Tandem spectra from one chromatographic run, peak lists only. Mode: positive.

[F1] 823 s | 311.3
94.9[1037]
96.9[1082]
107.0[854]
109.0[779]
111.0[832]
120.9[1686]
135.0[1699]
149.1[1138]
163.1[740]
177.1[677]
237.1[594]
239.0[572]
247.2[1266]
248.9[1219]
251.0[744]
265.2[1206]
266.2[704]
267.0[1525]
268.0[1045]
269.0[715]
279.9[715]
280.5[890]
281.0[1164]
282.0[2424]
283.1[2109]
284.0[920]
290.6[682]
292.1[2431]
292.9[9999]
294.0[3657]
296.8[785]
301.5[1297]
302.0[944]
302.6[654]
303.2[771]
311.0[954]

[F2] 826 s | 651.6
333.3[340]
351.2[4177]
352.3[785]
359.3[357]
369.2[1511]
377.2[4665]
378.2[1031]
395.2[1893]
396.3[506]
428.8[550]
488.8[315]
530.9[556]
560.0[390]
560.9[366]
561.9[305]
569.4[460]
586.8[408]
590.0[522]
590.8[1210]
591.9[870]
605.1[372]
605.9[737]
606.6[475]
607.2[715]
608.0[646]
608.8[585]
614.1[558]
615.0[862]
616.0[597]
620.1[689]
620.9[923]
621.8[681]
622.7[417]
632.1[2138]
633.2[9999]
634.1[4155]

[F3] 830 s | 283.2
94.9[520]
96.9[446]
106.9[264]
109.0[300]
121.0[298]
135.0[433]
149.0[403]
163.0[299]
181.0[611]
198.9[315]
211.0[554]
219.2[256]
221.9[232]
222.9[613]
224.9[269]
237.0[281]
238.0[336]
239.0[405]
239.9[633]
240.9[436]
247.1[412]
252.0[375]
252.9[620]
253.9[826]
255.1[695]
256.0[510]
264.0[1616]
264.9[9999]
265.9[3054]
266.9[3188]
268.0[1056]
268.9[273]
272.9[549]
273.8[608]
274.8[359]
282.8[612]

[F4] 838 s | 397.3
277.0[438]
307.0[263]
311.3[141]
325.0[260]
334.2[1248]
335.3[603]
336.1[180]
336.9[1452]
338.0[230]
339.0[151]
341.1[196]
351.0[289]
352.0[441]
353.0[833]
354.1[398]
354.9[332]
360.3[277]
361.1[215]
366.0[321]
366.9[685]
367.9[826]
369.0[643]
370.1[369]
374.1[249]
375.3[361]
376.6[231]
378.2[3703]
379.2[9999]
380.2[1545]
381.0[158]
381.9[213]
382.6[309]
384.7[210]
387.4[604]
388.1[586]
389.0[624]

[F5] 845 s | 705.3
423.0[1216]
525.0[770]
543.1[4751]
563.4[9999]
564.5[3359]
573.2[764]
585.0[897]
589.5[1071]
614.9[1214]
615.9[1268]
623.1[1102]
624.1[881]
631.4[760]
642.1[859]
643.8[2142]
644.9[3950]
645.8[1985]
648.3[731]
655.7[759]
658.0[679]
659.0[1988]
659.7[1809]
660.3[2411]
661.0[832]
661.7[1462]
662.4[950]
668.0[1565]
668.9[2099]
670.0[599]
674.1[1133]
675.1[1473]
676.0[997]
685.8[7748]
686.9[9071]
687.8[3581]
688.6[2636]

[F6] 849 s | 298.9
136.0[219]
185.0[220]
201.0[195]
218.9[231]
224.9[303]
227.0[1173]
228.0[304]
231.0[369]
238.0[352]
238.9[1405]
240.0[248]
241.0[392]
243.1[248]
253.1[1175]
254.0[903]
254.9[751]
256.1[915]
257.0[603]
258.0[222]
260.9[192]
266.0[344]
268.1[498]
269.0[549]
270.0[636]
271.2[1771]
272.1[408]
277.0[737]
278.5[194]
280.0[3127]
280.9[9999]
282.0[2110]
283.7[1011]
288.9[779]
289.9[1209]
290.7[214]
298.8[705]

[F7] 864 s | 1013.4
509.2[1490]
527.2[1577]
671.3[2439]
689.3[4484]
690.3[1023]
833.2[3496]
834.3[995]
851.2[9999]
852.3[3733]
892.9[538]
953.1[4279]
954.4[1559]
959.6[475]
966.9[518]
967.7[569]
968.7[807]
973.8[534]
975.4[700]
976.0[484]
976.7[1196]
980.8[536]
982.0[551]
983.2[511]
983.9[501]
989.8[860]
990.8[649]
991.7[702]
992.5[504]
993.5[2379]
994.2[1579]
994.8[2367]
995.4[2469]
996.3[1139]
997.1[510]
997.8[707]
998.9[502]

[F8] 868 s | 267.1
135.9[266]
146.9[125]
164.9[787]
180.9[151]
182.9[107]
185.0[125]
194.9[141]
199.0[261]
206.9[166]
208.0[165]
208.9[303]
211.0[325]
220.1[108]
221.1[168]
222.0[163]
223.0[314]
224.0[605]
224.9[346]
225.9[114]
237.0[291]
238.1[332]
239.0[714]
240.0[348]
246.9[158]
248.0[1553]
248.9[6835]
249.9[3830]
250.9[9999]
251.9[2369]
252.9[2077]
254.0[649]
254.9[271]
257.6[216]
258.4[283]
267.0[946]

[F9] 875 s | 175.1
59.8[541]
114.9[168]
115.9[451]
116.8[443]
117.9[134]
118.9[293]
127.9[184]
129.0[473]
130.0[634]
130.9[305]
131.9[292]
133.0[467]
134.0[110]
134.9[132]
143.0[133]
143.8[627]
145.0[250]
146.0[398]
146.9[963]
148.0[411]
154.8[103]
155.9[390]
156.8[9999]
157.9[1819]
158.9[1795]
159.9[145]
161.8[137]
174.8[472]

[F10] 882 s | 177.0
88.9[330]
106.9[168]
116.8[281]
117.9[229]
118.8[344]
119.9[229]
120.9[790]
131.0[144]
132.0[256]
132.9[1341]
133.9[253]
134.9[350]
136.0[130]
136.9[190]
143.9[453]
144.9[342]
145.9[465]
146.9[302]
148.0[446]
148.8[9633]
149.9[639]
150.9[128]
157.9[1086]
158.9[9999]
159.9[1402]
161.0[352]
161.9[213]
166.9[137]
167.9[130]
176.9[298]

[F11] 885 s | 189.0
106.9[191]
114.9[236]
116.9[381]
118.9[406]
125.9[435]
128.0[205]
128.9[901]
129.9[610]
130.9[760]
131.8[134]
132.9[1186]
134.9[145]
143.0[776]
144.0[671]
144.9[991]
146.0[3867]
146.9[1924]
147.9[436]
148.9[666]
155.9[349]
156.8[147]
157.9[443]
158.9[1083]
159.9[1587]
160.8[3103]
161.9[670]
168.0[190]
169.9[2783]
170.9[9999]
171.9[1133]
173.1[1764]
174.0[574]
178.9[104]
179.9[250]
188.9[322]

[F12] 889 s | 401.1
263.0[638]
279.0[463]
280.0[809]
280.9[4087]
305.0[322]
311.1[718]
313.2[282]
315.0[297]
323.0[754]
329.0[508]
339.0[512]
340.0[1163]
340.8[2110]
345.2[693]
355.1[294]
356.0[892]
357.1[972]
358.0[666]
359.0[288]
365.0[2228]
370.0[1156]
370.7[792]
371.2[571]
372.1[940]
373.0[1175]
380.1[447]
382.1[6606]
383.1[9999]
384.2[3557]
385.0[2170]
386.1[1581]
387.0[705]
387.9[507]
391.1[594]
392.0[770]
392.6[917]

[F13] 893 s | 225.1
129.0[309]
164.9[239]
166.8[122]
177.9[101]
178.9[346]
180.0[331]
181.0[368]
182.0[144]
183.0[251]
184.9[156]
192.0[116]
192.9[370]
193.9[276]
194.9[426]
196.0[456]
196.9[757]
197.9[396]
198.9[170]
203.1[147]
204.7[112]
205.9[737]
206.8[3845]
207.9[1285]
208.9[9999]
209.9[427]
210.9[3606]
211.9[108]
213.0[178]
214.9[252]
215.6[292]
224.9[346]

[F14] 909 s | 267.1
136.0[202]
146.9[122]
165.0[531]
177.0[104]
183.0[120]
199.0[287]
209.0[341]
211.1[167]
221.0[108]
222.1[280]
223.0[370]
224.0[461]
225.0[344]
227.1[106]
236.1[178]
237.0[251]
238.0[403]
239.0[465]
239.9[267]
241.0[100]
246.0[153]
248.0[1016]
248.9[6728]
249.9[3205]
250.9[9999]
251.9[2477]
252.9[2416]
253.9[877]
255.0[129]
257.0[116]
257.7[334]
258.9[126]
266.8[898]

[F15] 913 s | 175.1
59.9[478]
105.9[110]
113.9[131]
114.8[237]
115.9[531]
116.9[548]
117.9[179]
118.9[205]
127.0[115]
127.9[204]
128.9[520]
129.9[773]
130.9[320]
131.9[413]
133.0[486]
133.9[126]
141.9[208]
142.9[219]
143.9[563]
144.9[176]
146.0[426]
147.0[1124]
148.0[382]
149.0[126]
155.9[782]
156.8[9999]
157.9[2025]
158.9[1181]
174.9[528]

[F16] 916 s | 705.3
423.1[1363]
441.1[569]
483.0[520]
533.2[984]
543.0[4379]
544.2[721]
563.5[9325]
564.5[2353]
589.5[1142]
602.0[487]
613.9[765]
615.0[2136]
616.0[1804]
624.1[774]
632.4[873]
642.0[744]
643.9[2304]
645.0[4672]
646.0[1431]
657.0[543]
658.8[833]
659.9[1606]
660.9[2597]
661.9[1390]
665.9[2184]
668.1[2044]
668.9[2854]
669.8[1230]
674.1[2442]
675.2[2204]
684.2[604]
685.8[6542]
686.8[9999]
687.8[6493]
688.6[1266]
694.8[741]

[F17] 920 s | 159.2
69.9[1706]
70.8[118]
86.9[343]
97.0[346]
98.8[5063]
99.9[285]
102.9[122]
111.9[363]
112.9[5004]
113.8[1490]
114.9[9999]
115.9[1385]
116.8[1348]
117.9[573]
118.8[100]
126.8[499]
128.9[728]
129.9[1135]
130.8[3725]
131.9[3606]
133.0[475]
139.9[451]
140.8[8149]
141.8[2439]
143.0[321]
144.0[283]
145.0[316]
148.9[113]
149.9[280]
158.9[649]

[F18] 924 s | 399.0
227.1[477]
237.0[154]
250.1[403]
261.0[1003]
278.9[8788]
296.9[166]
298.2[292]
309.0[428]
311.2[333]
320.9[1291]
327.9[243]
335.3[1113]
338.0[871]
338.8[3471]
340.0[205]
343.1[811]
353.9[682]
355.1[2219]
356.0[1361]
357.0[424]
362.4[166]
363.0[748]
368.0[602]
369.0[667]
370.1[975]
371.2[789]
378.4[204]
380.2[9999]
381.1[5673]
382.2[3867]
383.1[727]
384.2[152]
389.0[741]
389.8[610]
390.8[197]
398.9[495]

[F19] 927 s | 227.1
125.0[423]
129.0[736]
142.9[850]
143.9[155]
153.0[267]
155.0[446]
158.0[156]
167.0[675]
168.9[3527]
170.0[765]
171.0[1893]
171.9[302]
180.1[173]
181.0[350]
182.0[313]
183.0[500]
183.9[435]
184.9[602]
186.0[288]
186.8[749]
194.0[139]
194.9[350]
195.9[529]
196.9[493]
198.0[808]
199.1[2256]
199.9[715]
208.0[1111]
208.9[9999]
209.9[4221]
211.0[4209]
212.0[760]
213.0[1147]
214.9[180]
218.0[192]
226.9[514]

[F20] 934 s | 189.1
104.9[165]
114.9[237]
116.8[363]
118.9[384]
126.0[201]
128.9[724]
129.9[518]
130.9[846]
132.0[132]
132.9[1345]
143.0[587]
144.0[556]
144.9[717]
145.9[2722]
146.9[2261]
147.9[305]
148.9[480]
152.9[147]
156.9[229]
157.9[393]
158.9[975]
159.9[1225]
160.8[3103]
161.9[673]
163.0[179]
169.9[2014]
170.8[9999]
171.9[1182]
173.0[1337]
174.0[327]
174.8[293]
179.8[311]
188.9[382]

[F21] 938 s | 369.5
115.0[519]
158.1[140]
281.1[531]
282.1[121]
297.0[131]
298.2[257]
298.9[243]
306.2[268]
309.0[798]
310.0[112]
323.1[153]
324.3[270]
325.0[489]
325.9[438]
327.0[370]
332.1[155]
333.1[156]
334.0[111]
338.4[209]
339.2[389]
340.0[414]
341.1[704]
342.0[292]
342.9[157]
347.8[205]
348.6[144]
350.4[1750]
351.2[9999]
352.2[2353]
353.2[238]
354.5[123]
358.9[119]
359.5[256]
360.1[515]
360.8[377]
361.7[156]

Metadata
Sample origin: Amycolatopsis
Mass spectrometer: LTQ FT
Sample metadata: method: flow-probe liquid microjunction sampling, LTQ FT, MS1; material: microbial culture
Data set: 40 Microbial Strains Worldwide Real-Time Metabolomics Using Flow-Probe Raw Thermo Files
